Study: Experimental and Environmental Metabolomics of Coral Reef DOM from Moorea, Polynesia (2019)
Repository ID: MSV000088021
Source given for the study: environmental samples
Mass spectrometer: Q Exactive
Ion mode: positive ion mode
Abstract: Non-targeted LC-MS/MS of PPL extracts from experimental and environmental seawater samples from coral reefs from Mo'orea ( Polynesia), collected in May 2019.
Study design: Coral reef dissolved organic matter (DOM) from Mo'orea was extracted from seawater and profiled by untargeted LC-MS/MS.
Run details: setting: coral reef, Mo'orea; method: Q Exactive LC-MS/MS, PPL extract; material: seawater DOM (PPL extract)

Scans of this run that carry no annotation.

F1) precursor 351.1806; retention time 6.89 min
tall (above 33% of base peak): 81.070, 84.081, 86.097, 93.070, 95.049, 95.086, 105.070, 107.086, 109.065, 109.101, 119.086, 121.101, 123.080, 131.086, 133.101, 135.080, 145.101, 149.096, 157.101, 159.117, 161.096, 171.117, 173.133, 199.112, 213.127, 227.144, 245.154, 269.154, 273.149, 287.165, 315.159, 315.196, 333.170, 333.207, 334.172, 351.180

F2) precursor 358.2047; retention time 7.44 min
tall (above 33% of base peak): 81.070, 93.070, 95.086, 105.070, 107.086, 109.065, 109.101, 119.086, 121.101, 123.081, 131.086, 133.101, 135.081, 137.096, 139.075, 145.101, 149.096, 167.107, 169.086, 203.106, 217.122, 245.117, 245.154, 259.169, 263.129, 263.164, 277.149, 277.179, 287.164, 291.159, 295.154, 305.175, 309.133, 323.149, 323.185, 341.163

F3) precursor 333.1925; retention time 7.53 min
tall (above 33% of base peak): 79.054, 81.070, 93.070, 95.049, 95.086, 105.070, 107.086, 109.065, 109.101, 119.086, 121.065, 121.101, 123.080, 131.086, 133.101, 135.081, 143.086, 145.101, 147.081, 149.096, 157.101, 159.117, 161.096, 171.117, 173.096, 175.112, 185.027, 186.030, 227.143, 269.154, 287.164, 297.149, 297.185, 298.133, 315.159, 315.196

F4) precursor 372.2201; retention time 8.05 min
medium (8-33%): 95.049, 107.049, 147.081, 181.122, 191.107, 209.116, 301.182, 323.150 | tall (above 33% of base peak): 81.070, 83.086, 85.029, 85.065, 93.070, 95.086, 105.070, 107.086, 109.065, 109.101, 119.086, 121.101, 123.117, 133.101, 135.080, 145.101, 147.117, 149.097, 167.107, 229.180, 277.145, 287.165, 291.197, 305.176, 309.170, 319.192, 337.168, 337.202

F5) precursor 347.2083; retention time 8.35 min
tall (above 33% of base peak): 79.054, 81.070, 91.054, 93.070, 95.086, 101.060, 105.070, 107.086, 109.065, 109.101, 119.086, 121.065, 121.101, 131.086, 133.101, 135.081, 135.117, 143.086, 145.101, 147.080, 147.117, 149.096, 157.101, 159.117, 161.096, 171.117, 185.027, 186.030, 187.111, 283.169, 287.165, 301.180, 311.165, 329.176, 329.212, 330.164
